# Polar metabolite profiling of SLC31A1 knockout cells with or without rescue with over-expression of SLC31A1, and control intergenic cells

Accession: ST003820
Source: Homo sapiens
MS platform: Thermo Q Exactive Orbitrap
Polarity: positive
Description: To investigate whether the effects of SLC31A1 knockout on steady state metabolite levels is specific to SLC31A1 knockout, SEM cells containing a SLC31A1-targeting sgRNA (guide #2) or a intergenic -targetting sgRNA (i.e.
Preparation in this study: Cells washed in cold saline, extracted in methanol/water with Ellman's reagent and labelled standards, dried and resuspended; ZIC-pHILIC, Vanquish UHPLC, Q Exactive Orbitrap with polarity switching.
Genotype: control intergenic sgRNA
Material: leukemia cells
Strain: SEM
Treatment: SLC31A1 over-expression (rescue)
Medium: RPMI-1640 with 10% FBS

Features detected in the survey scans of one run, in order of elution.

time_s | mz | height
563 | 170.117 | 2.9e5
563 | 139.086 | 2.2e5
563 | 173.137 | 2.1e5
563 | 127.019 | 2.0e5
565 | 199.071 | 1.9e6
565 | 523.048 | 6.0e5
565 | 148.004 | 5.7e5
565 | 127.021 | 3.5e5
565 | 80.049 | 3.5e5
565 | 259.093 | 3.1e5
565 | 773.076 | 3.1e5
565 | 420.015 | 3.1e5
565 | 229.199 | 2.8e5
565 | 99.055 | 2.8e5
565 | 246.181 | 2.4e5
565 | 169.097 | 2.3e5
565 | 214.099 | 2.1e5
566 | 167.048 | 1.4e6
566 | 143.049 | 5.2e5
566 | 398.033 | 4.9e5
566 | 233.915 | 3.2e5
566 | 323.145 | 2.7e5
566 | 230.044 | 2.7e5
566 | 127.087 | 2.7e5
566 | 508.105 | 2.6e5
566 | 154.044 | 2.6e5
568 | 129.139 | 2.0e6
568 | 86.060 | 1.8e6
568 | 249.108 | 1.1e6
568 | 176.103 | 6.4e5
568 | 154.061 | 4.6e5
568 | 133.066 | 4.0e5
568 | 144.077 | 3.7e5
568 | 166.097 | 3.6e5
568 | 207.124 | 3.2e5
568 | 215.114 | 2.5e5
568 | 333.107 | 2.3e5
570 | 95.060 | 2.4e6
570 | 244.165 | 1.1e6
570 | 112.087 | 1.1e6
570 | 88.039 | 9.7e5
570 | 389.178 | 7.0e5
570 | 157.061 | 6.2e5
570 | 74.024 | 5.3e5
570 | 134.058 | 5.0e5
570 | 245.234 | 4.2e5
570 | 276.155 | 3.8e5
570 | 186.087 | 2.8e5
570 | 235.913 | 2.6e5
570 | 186.017 | 2.2e5
570 | 387.199 | 2.1e5
571 | 473.120 | 2.0e6
571 | 118.079 | 1.7e6
571 | 169.986 | 7.8e5
571 | 219.134 | 7.1e5
571 | 205.118 | 5.9e5
571 | 304.114 | 3.3e5
571 | 196.108 | 3.3e5
571 | 414.006 | 2.8e5
571 | 392.288 | 2.6e5
571 | 187.071 | 2.5e5
571 | 344.066 | 2.2e5
571 | 502.065 | 2.2e5
571 | 200.164 | 2.2e5
571 | 124.042 | 2.1e5
571 | 182.092 | 2.1e5
571 | 268.103 | 2.0e5
573 | 227.148 | 8.5e5
573 | 172.060 | 6.8e5
573 | 89.107 | 6.4e5
573 | 361.172 | 4.8e5
573 | 202.155 | 4.8e5
573 | 237.196 | 2.9e5
573 | 213.087 | 2.8e5
573 | 134.045 | 2.6e5
573 | 112.051 | 2.5e5
573 | 288.119 | 2.3e5
573 | 171.017 | 2.1e5
573 | 255.059 | 1.9e5
573 | 240.142 | 1.8e5
574 | 263.087 | 1.7e6
574 | 212.053 | 1.2e6
574 | 177.025 | 3.9e5
574 | 145.986 | 3.2e5
574 | 419.189 | 2.8e5
574 | 284.197 | 2.6e5
574 | 290.269 | 2.4e5
574 | 285.069 | 2.3e5
574 | 144.065 | 1.9e5
574 | 140.082 | 1.9e5
576 | 105.074 | 1.8e6
576 | 101.060 | 1.5e6
576 | 233.077 | 7.5e5
576 | 267.097 | 4.0e5
576 | 191.066 | 3.2e5
576 | 377.050 | 3.1e5
576 | 104.074 | 2.7e5
576 | 263.074 | 2.3e5
576 | 177.087 | 2.3e5
576 | 431.385 | 1.8e5
578 | 227.114 | 1.2e6
578 | 100.076 | 1.0e6
578 | 164.067 | 9.8e5
578 | 128.071 | 5.9e5
578 | 120.044 | 2.6e5
578 | 336.023 | 2.6e5
578 | 217.082 | 2.5e5
578 | 203.066 | 2.3e5
578 | 358.072 | 2.0e5
578 | 131.123 | 1.9e5
578 | 246.108 | 1.8e5
578 | 176.092 | 1.8e5
579 | 189.087 | 2.1e6
579 | 90.091 | 1.1e6
579 | 118.065 | 6.9e5
579 | 162.076 | 5.0e5
579 | 203.114 | 3.9e5
579 | 218.114 | 3.2e5
579 | 202.082 | 2.8e5
579 | 264.090 | 2.4e5
579 | 166.061 | 2.2e5
579 | 132.115 | 2.1e5
579 | 100.039 | 1.7e5
581 | 81.045 | 1.0e6
581 | 98.071 | 8.5e5
581 | 229.082 | 7.8e5
581 | 333.177 | 7.7e5
581 | 142.061 | 6.5e5
581 | 185.056 | 4.8e5
581 | 231.061 | 4.4e5
581 | 391.194 | 4.4e5
581 | 115.075 | 3.4e5
581 | 117.066 | 3.1e5
581 | 214.082 | 2.5e5
581 | 174.149 | 2.1e5
581 | 211.071 | 2.0e5
581 | 354.337 | 1.9e5
581 | 357.064 | 1.8e5
582 | 250.093 | 2.1e6
582 | 252.108 | 1.4e6
582 | 199.144 | 7.3e5
582 | 234.077 | 7.1e5
582 | 215.066 | 5.3e5
584 | 425.044 | 7.8e5
584 | 238.045 | 7.4e5
584 | 363.187 | 5.7e5
586 | 161.128 | 2.3e6
586 | 198.053 | 1.3e6
586 | 110.057 | 1.2e6
586 | 537.042 | 9.2e5
586 | 421.111 | 7.2e5
586 | 538.134 | 6.5e5
587 | 399.130 | 2.2e6
587 | 582.211 | 1.6e6
587 | 320.037 | 7.8e5
587 | 760.584 | 6.8e5
587 | 71.073 | 6.0e5
589 | 184.055 | 1.8e6
589 | 264.055 | 1.2e6
589 | 136.063 | 9.6e5
590 | 131.034 | 1.1e6
590 | 149.067 | 9.7e5
592 | 366.024 | 2.3e6
592 | 149.057 | 1.6e6
592 | 353.096 | 9.5e5
592 | 399.075 | 7.7e5
592 | 91.784 | 7.4e5
594 | 148.053 | 1.4e6
594 | 166.026 | 1.2e6
594 | 265.080 | 6.7e5
594 | 91.736 | 5.1e5
594 | 131.047 | 4.8e5
595 | 148.065 | 1.9e6
595 | 367.160 | 1.3e6
595 | 288.047 | 9.7e5
597 | 184.094 | 2.4e6
597 | 184.050 | 1.7e6
597 | 428.109 | 1.7e6
598 | 184.099 | 2.1e6
598 | 355.068 | 5.5e5
600 | 710.118 | 1.1e6
600 | 244.165 | 6.3e5
602 | 159.076 | 2.5e6
602 | 263.049 | 2.0e6
602 | 140.011 | 9.2e5
602 | 148.067 | 7.8e5
602 | 118.050 | 6.2e5
602 | 119.090 | 3.1e5
602 | 95.060 | 2.9e5
603 | 176.103 | 2.3e6
603 | 162.076 | 1.6e6
603 | 88.039 | 7.4e5
603 | 284.032 | 6.1e5
603 | 602.029 | 5.4e5
603 | 788.616 | 4.5e5
603 | 345.106 | 3.1e5
603 | 124.041 | 2.8e5
605 | 340.028 | 2.5e6
605 | 139.055 | 1.7e6
605 | 376.027 | 4.5e5
605 | 100.112 | 4.1e5
605 | 112.087 | 3.5e5
605 | 170.165 | 2.6e5
606 | 306.075 | 2.4e6
606 | 543.026 | 6.6e5
606 | 359.156 | 4.1e5
606 | 184.036 | 2.8e5
606 | 126.266 | 2.0e5
608 | 173.021 | 2.2e6
608 | 216.098 | 1.4e6
608 | 111.055 | 9.0e5
608 | 128.082 | 5.1e5
608 | 475.095 | 3.6e5
608 | 716.156 | 3.5e5
608 | 258.984 | 2.6e5
608 | 274.103 | 2.2e5
610 | 190.071 | 1.7e6
610 | 321.054 | 1.7e6
610 | 116.082 | 6.5e5
610 | 118.065 | 6.5e5
610 | 760.586 | 5.7e5
610 | 448.048 | 5.5e5
610 | 280.103 | 4.0e5
610 | 431.385 | 3.4e5
610 | 468.017 | 2.9e5
610 | 172.060 | 2.7e5
610 | 234.108 | 2.6e5
610 | 260.096 | 2.6e5
610 | 279.159 | 2.4e5
610 | 156.991 | 2.0e5
611 | 491.033 | 9.4e5
611 | 208.082 | 8.0e5
611 | 450.019 | 7.2e5
611 | 117.066 | 4.3e5
611 | 96.081 | 3.5e5
611 | 304.051 | 3.5e5
611 | 450.005 | 3.1e5
611 | 489.188 | 3.1e5
611 | 84.064 | 3.1e5
611 | 287.159 | 3.0e5
611 | 122.071 | 2.7e5
611 | 250.051 | 2.1e5
611 | 200.055 | 2.1e5
611 | 152.082 | 2.0e5
611 | 162.087 | 1.9e5
611 | 134.081 | 1.9e5
613 | 228.196 | 1.6e6
613 | 277.151 | 1.3e6
613 | 271.104 | 9.6e5
613 | 120.102 | 8.6e5
613 | 175.071 | 5.1e5
613 | 118.079 | 4.1e5
613 | 166.097 | 3.0e5
613 | 207.124 | 3.0e5
613 | 237.196 | 2.4e5
613 | 155.045 | 2.1e5
613 | 142.098 | 1.8e5
613 | 549.034 | 1.7e5
614 | 489.115 | 1.9e6
614 | 89.107 | 4.6e5
614 | 431.073 | 3.1e5
614 | 172.072 | 3.0e5
614 | 139.050 | 2.9e5
614 | 197.055 | 2.2e5
614 | 328.125 | 1.9e5
616 | 259.092 | 2.3e6
616 | 270.045 | 7.0e5
616 | 115.075 | 3.3e5
616 | 275.135 | 3.2e5
616 | 199.071 | 3.0e5
616 | 157.080 | 2.6e5
616 | 348.071 | 1.9e5
616 | 275.092 | 1.9e5
618 | 405.010 | 1.4e6
618 | 757.090 | 7.2e5
618 | 166.078 | 7.0e5
618 | 166.065 | 6.8e5
618 | 112.051 | 4.5e5
618 | 166.061 | 3.3e5
618 | 273.119 | 2.9e5
618 | 577.091 | 2.6e5
618 | 124.041 | 2.3e5
618 | 348.011 | 2.3e5
618 | 322.017 | 1.8e5
618 | 262.092 | 1.7e5
619 | 165.088 | 2.5e6
619 | 205.082 | 2.2e6
619 | 138.055 | 2.0e6
619 | 422.036 | 1.0e6
619 | 212.043 | 4.9e5
619 | 625.116 | 3.9e5
619 | 296.064 | 3.2e5
619 | 126.055 | 3.2e5
619 | 397.166 | 2.2e5
619 | 773.153 | 2.1e5
619 | 269.048 | 2.1e5
621 | 630.072 | 1.5e6
621 | 146.092 | 8.1e5
621 | 144.065 | 7.6e5
621 | 652.054 | 5.1e5
621 | 615.155 | 4.7e5
621 | 332.157 | 3.9e5
621 | 167.068 | 3.2e5
621 | 217.082 | 3.0e5
621 | 166.080 | 2.9e5
621 | 241.154 | 2.7e5
621 | 249.108 | 2.4e5
621 | 646.045 | 1.9e5
622 | 324.059 | 6.2e5
622 | 204.098 | 4.6e5
622 | 289.103 | 2.6e5
622 | 178.071 | 1.9e5
622 | 186.087 | 1.8e5
622 | 174.149 | 1.8e5
624 | 167.045 | 4.9e5
624 | 114.066 | 4.4e5
624 | 260.053 | 2.7e5
624 | 218.150 | 2.1e5
626 | 132.077 | 5.1e5
626 | 294.054 | 3.7e5
626 | 238.092 | 3.0e5
626 | 160.108 | 2.9e5
626 | 210.087 | 2.2e5
626 | 185.092 | 2.2e5
626 | 165.068 | 1.8e5
626 | 169.097 | 1.8e5
626 | 82.014 | 1.7e5
627 | 222.051 | 4.8e5
629 | 276.119 | 1.1e6
629 | 868.139 | 3.7e5
629 | 492.009 | 3.6e5
629 | 374.119 | 2.5e5
629 | 255.065 | 2.5e5
629 | 200.164 | 2.3e5
630 | 171.040 | 2.3e6
630 | 78.055 | 3.0e5
630 | 255.009 | 2.6e5
632 | 191.066 | 1.3e6
632 | 81.045 | 4.1e5
632 | 230.066 | 3.2e5
632 | 215.066 | 3.2e5
632 | 172.108 | 2.7e5
632 | 213.048 | 2.7e5
632 | 200.049 | 2.6e5
632 | 218.066 | 2.5e5
632 | 244.093 | 2.0e5
632 | 357.195 | 1.8e5
634 | 277.139 | 9.4e5
634 | 206.066 | 8.6e5
634 | 235.092 | 8.6e5
634 | 275.087 | 5.9e5
634 | 210.061 | 4.5e5
634 | 192.087 | 4.5e5
634 | 278.087 | 3.8e5
634 | 349.054 | 3.5e5
634 | 248.077 | 3.3e5
634 | 276.071 | 3.2e5
634 | 214.082 | 3.1e5
634 | 173.056 | 3.1e5
634 | 112.039 | 3.0e5
634 | 194.066 | 2.8e5
634 | 192.050 | 2.6e5
634 | 149.055 | 2.4e5
634 | 274.975 | 2.0e5
634 | 306.082 | 1.9e5
634 | 232.093 | 1.8e5
635 | 224.076 | 1.9e6
635 | 155.081 | 8.1e5
635 | 209.003 | 6.7e5
635 | 142.050 | 5.9e5
635 | 231.011 | 5.7e5
635 | 232.140 | 4.3e5
635 | 211.071 | 3.5e5
635 | 277.103 | 2.6e5
635 | 294.082 | 2.4e5
635 | 232.045 | 2.3e5
637 | 187.071 | 7.6e5
637 | 291.082 | 2.1e5
637 | 186.040 | 2.0e5
637 | 160.060 | 1.7e5
638 | 88.076 | 1.6e6
638 | 284.098 | 1.0e6
638 | 262.103 | 8.5e5
638 | 260.076 | 8.0e5
638 | 245.077 | 3.5e5
638 | 243.061 | 2.9e5
638 | 264.071 | 2.8e5
638 | 252.993 | 2.6e5
638 | 263.087 | 2.6e5
638 | 137.046 | 2.3e5
638 | 293.098 | 2.3e5
638 | 232.081 | 2.0e5
638 | 179.066 | 1.8e5
638 | 177.087 | 1.8e5
638 | 117.102 | 1.7e5
640 | 153.000 | 1.5e6
640 | 202.082 | 7.3e5
640 | 142.026 | 5.3e5
640 | 226.180 | 4.9e5
640 | 164.055 | 2.9e5
